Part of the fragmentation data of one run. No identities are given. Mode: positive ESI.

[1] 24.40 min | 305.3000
#MZ  Abund
149.1867  800
177.1967  564
205.2531  999
209.1794  327
220.2166  277
233.2603  383
248.2799  385
273.2573  270
277.3276  511
288.3581  479

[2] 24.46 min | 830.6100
#MZ  Abund
133.0859  208
134.0893  46
309.2788  977
310.2820  999
311.2850  485

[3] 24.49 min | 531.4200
#MZ  Abund
377.4542  106
419.4427  999
513.6995  74
516.5298  47

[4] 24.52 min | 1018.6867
#MZ  Abund
235.2836  152
279.3249  105
310.2852  176
335.4041  211
397.4768  132
441.4809  271
485.4810  84
661.8169  71
969.9087  252
1001.8276  999

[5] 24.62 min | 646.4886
#MZ  Abund
422.4446  78
492.4966  74
533.9109  45
534.5728  999
541.6304  95
599.6802  179
631.6749  203

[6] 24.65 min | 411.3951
#MZ  Abund
217.0766  47
289.3474  40
299.2990  70
351.4363  107
355.3309  373
369.3853  73
392.6582  110
393.4701  999

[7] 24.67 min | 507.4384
#MZ  Abund
283.1877  242
395.3129  514
447.2870  29
448.2906  28
507.4382  999

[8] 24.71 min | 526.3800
#MZ  Abund
184.1191  164
185.0936  67
507.5779  387
508.5321  999
509.4834  84

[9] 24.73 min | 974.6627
#MZ  Abund
235.2331  192
279.3409  111
310.3722  232
335.3733  351
353.4079  720
441.5198  378
485.6798  90
546.6262  258
956.7146  298
957.9528  999

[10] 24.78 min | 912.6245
#MZ  Abund
227.2411  999
227.9796  46
309.3688  211
431.4900  63
487.5422  65
531.5645  46
538.3512  41
895.0173  106
895.8402  826

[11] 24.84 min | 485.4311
#MZ  Abund
359.3439  161
363.3860  227
412.7680  60
424.7385  67
426.6520  67
428.4333  69
429.4396  247
453.5528  64
467.5584  999
468.5094  365

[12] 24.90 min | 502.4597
#MZ  Abund
140.1828  55
363.4279  439
389.4174  91
390.4755  999
457.4498  54
484.5365  94
485.4630  107

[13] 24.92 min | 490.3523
#MZ  Abund
347.2503  189
434.3592  94
445.4663  49
471.6825  44
472.5221  238
473.4453  999

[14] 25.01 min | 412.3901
#MZ  Abund
155.1513  69
255.2220  64
287.2075  127
356.3272  46
357.3582  431
367.4507  414
371.3935  61
385.4403  60
395.4466  999
396.4537  145

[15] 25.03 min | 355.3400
#MZ  Abund
338.4211  999

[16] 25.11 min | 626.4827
#MZ  Abund
514.5909  272
608.8764  86
609.7087  999

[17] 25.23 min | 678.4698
#MZ  Abund
184.1101  999
620.7767  49
660.7154  74
661.6491  137

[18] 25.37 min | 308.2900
#MZ  Abund
95.1256  286
107.1307  229
123.1603  244
133.1443  253
149.1670  258
152.1693  801
178.1766  999
179.1290  295
192.2267  819
249.1505  325

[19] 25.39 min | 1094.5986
#MZ  Abund
493.4409  391
625.5465  483
777.6315  999
909.2144  40
909.8740  509

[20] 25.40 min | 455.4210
#MZ  Abund
140.1643  999
213.2357  586
255.1902  62
383.3986  91
395.4845  105
399.4402  169
410.5010  238
411.4438  54
437.5201  582
439.4235  60

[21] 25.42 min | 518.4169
#MZ  Abund
138.1596  78
149.1694  116
406.4594  999
407.4576  48
473.4831  121
500.5793  300
501.5389  243

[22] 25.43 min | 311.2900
#MZ  Abund
97.1142  61
109.0881  96
137.1637  73
149.1316  159
151.1371  83
253.1591  69
255.2906  62
283.0724  72
293.3240  999
294.2382  69

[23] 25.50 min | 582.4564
#MZ  Abund
564.9793  130
565.6188  999

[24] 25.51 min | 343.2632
#MZ  Abund
189.1493  96
217.1793  999
217.9467  46
287.2757  354
325.3864  204

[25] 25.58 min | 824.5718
#MZ  Abund
171.1408  182
227.2482  999
487.4709  58
807.0117  84
807.7683  479

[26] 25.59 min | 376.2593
#MZ  Abund
127.1439  149
145.0567  99
262.3173  104
293.3156  332
302.3624  294
320.3477  167
331.3786  140
357.4339  235
358.4253  999
359.3918  189

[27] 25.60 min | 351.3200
#MZ  Abund
125.1691  308
139.1357  232
155.1515  217
167.1644  272
177.2261  428
209.1603  277
225.1760  360
235.2890  242
295.3425  999

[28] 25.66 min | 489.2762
#MZ  Abund
359.2933  63
415.3719  122
433.3814  999
471.4709  238

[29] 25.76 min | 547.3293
#MZ  Abund
487.5727  256
489.5338  250
490.6944  68
491.5303  128
501.6776  76
502.6547  97
511.6056  122
528.6199  226
529.6372  999
530.5789  274

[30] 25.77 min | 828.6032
#MZ  Abund
171.1372  172
227.2263  999
227.8686  67
271.3242  43
303.2828  40
475.5617  64
716.7701  44
741.7687  41
810.7538  61
811.8701  238

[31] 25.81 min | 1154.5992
#MZ  Abund
738.7173  216
916.8367  354
973.9978  226
985.1892  270
1067.9443  290
1093.9685  230
1110.9669  334
1118.2181  263
1121.2544  256
1137.9000  999

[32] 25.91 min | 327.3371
#MZ  Abund
151.1416  75
205.2355  76
215.1969  109
243.2444  999
251.1248  393
271.3343  242
281.3398  91
283.3054  76
299.3633  213
310.3145  468

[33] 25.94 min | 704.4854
#MZ  Abund
184.0887  999
629.8427  52
630.7419  43
686.7363  83

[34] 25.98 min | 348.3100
#MZ  Abund
91.9891  401
136.0613  745
151.0956  816
190.1178  506
233.1568  452
249.8639  356
290.7065  366
294.1665  356
301.2326  410
330.2796  999

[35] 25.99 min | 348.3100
#MZ  Abund
89.1232  89
134.1142  103
151.1684  685
152.1618  607
166.2131  143
194.2134  83
220.1095  81
303.3404  167
307.3320  93
331.4106  999

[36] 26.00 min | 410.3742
#MZ  Abund
125.1501  101
140.0915  417
140.9683  108
149.0741  153
150.1486  98
169.2189  999
196.2247  112
363.7067  112
367.6750  163
378.3614  359

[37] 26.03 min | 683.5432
#MZ  Abund
181.0257  226
259.1095  76
283.1088  118
313.1198  238
369.1825  999
543.1897  318
571.2208  328
599.2526  314
627.2834  876
655.3141  92

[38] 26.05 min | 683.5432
#MZ  Abund
369.3168  85
427.3775  56
429.2216  197
571.5777  73
627.4865  999
628.4691  159
638.5228  67
647.6684  144
665.6959  101
666.5676  68

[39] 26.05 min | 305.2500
#MZ  Abund
135.0894  999
139.1061  159
147.1706  89
149.1435  640
163.1674  437
177.2250  175
203.2285  988
203.8716  96
217.2506  742
235.2206  170

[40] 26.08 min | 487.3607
#MZ  Abund
251.2231  118
360.3078  719
361.3374  360
427.4144  110
429.3806  175
431.3536  369
441.4592  143
468.5520  362
469.5155  999
470.4837  120

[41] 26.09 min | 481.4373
#MZ  Abund
393.4590  61
421.5024  123
423.4865  97
425.4320  224
445.5379  105
463.5507  999
464.4918  112

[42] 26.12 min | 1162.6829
#MZ  Abund
199.1694  824
200.1723  744
227.1999  999
228.2052  564
296.2598  326
504.8974  388
809.0411  401
887.2102  405
1091.1412  350
1115.9344  425

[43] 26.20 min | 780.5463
#MZ  Abund
171.1989  381
227.2603  999
227.8770  115
487.5952  67
597.6992  41
721.7195  225
761.8553  41
763.6405  784

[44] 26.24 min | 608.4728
#MZ  Abund
590.9409  125
591.6854  999

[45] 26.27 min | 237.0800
#MZ  Abund
140.1702  47
195.1090  999
195.7672  112
219.2783  177
220.2256  49

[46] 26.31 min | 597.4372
#MZ  Abund
537.7480  67
579.6455  116
580.6343  999

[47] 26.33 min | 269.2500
#MZ  Abund
109.0618  84
179.2298  76
187.2126  63
191.2139  141
209.2471  309
213.2339  183
227.0883  298
232.2927  80
241.2872  124
251.2698  999

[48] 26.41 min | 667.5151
#MZ  Abund
146.9816  104
184.0734  103
376.2613  138
440.2909  137
496.3526  999
524.3473  246
543.4008  381
555.2499  56
580.4102  995
667.5156  125

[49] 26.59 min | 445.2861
#MZ  Abund
389.2238  999
445.2862  452

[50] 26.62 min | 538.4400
#MZ  Abund
283.2419  51
351.4086  69
417.4557  129
426.4373  999
478.5832  79
491.5947  605
493.5447  104
505.2082  219
520.7695  652
521.4526  625

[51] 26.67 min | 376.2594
#MZ  Abund
135.1331  170
150.1860  187
179.2297  187
206.7885  187
236.2861  163
250.2140  156
264.2893  173
293.3511  999
331.3514  223
348.6760  338

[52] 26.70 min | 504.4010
#MZ  Abund
251.1776  75
321.3915  189
361.3274  267
364.4406  81
377.3158  266
378.3495  261
392.4492  515
444.5030  92
459.5035  241
487.5233  999

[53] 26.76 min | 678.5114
#MZ  Abund
184.0733  541
470.4085  32
517.4099  48
524.3916  36
557.4772  57
566.3892  122
573.4724  49
631.5150  38
646.4885  214
678.5146  999

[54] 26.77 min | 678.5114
#MZ  Abund
184.1035  138
517.5618  114
524.5275  73
557.6456  117
566.5263  999
573.6036  126
603.6542  59
631.7266  109
646.6816  350
661.6652  88

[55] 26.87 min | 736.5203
#MZ  Abund
171.1395  442
227.2368  999
228.0864  40
718.7657  92
719.6620  850

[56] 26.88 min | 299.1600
#MZ  Abund
149.1067  921
149.9093  45
243.1750  999

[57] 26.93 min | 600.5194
#MZ  Abund
334.3520  400
460.6549  290
487.7873  901
489.4938  499
502.6955  241
528.6311  359
537.7037  212
582.7202  775
583.7008  999
585.6880  403

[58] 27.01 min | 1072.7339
#MZ  Abund
227.2505  999
228.2027  71
287.2484  90
331.3928  148
359.4141  100
375.4476  79
531.5903  102
606.6115  136
1054.6808  84
1055.9810  995

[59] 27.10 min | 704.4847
#MZ  Abund
184.1427  999
184.8705  101
591.7273  70
686.8001  149
687.6974  57

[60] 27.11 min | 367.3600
#MZ  Abund
111.1086  77
123.1099  342
137.1822  130
165.1940  113
179.1900  98
207.2445  84
293.3118  81
311.2552  370
349.3968  999
350.3539  85

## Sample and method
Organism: Homo sapiens
Mass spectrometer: LTQ Orbitrap Velos
Method: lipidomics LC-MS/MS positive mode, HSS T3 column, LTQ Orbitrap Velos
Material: primary human airway epithelial cells
Treatment: mock infection
Time: 12 h
Data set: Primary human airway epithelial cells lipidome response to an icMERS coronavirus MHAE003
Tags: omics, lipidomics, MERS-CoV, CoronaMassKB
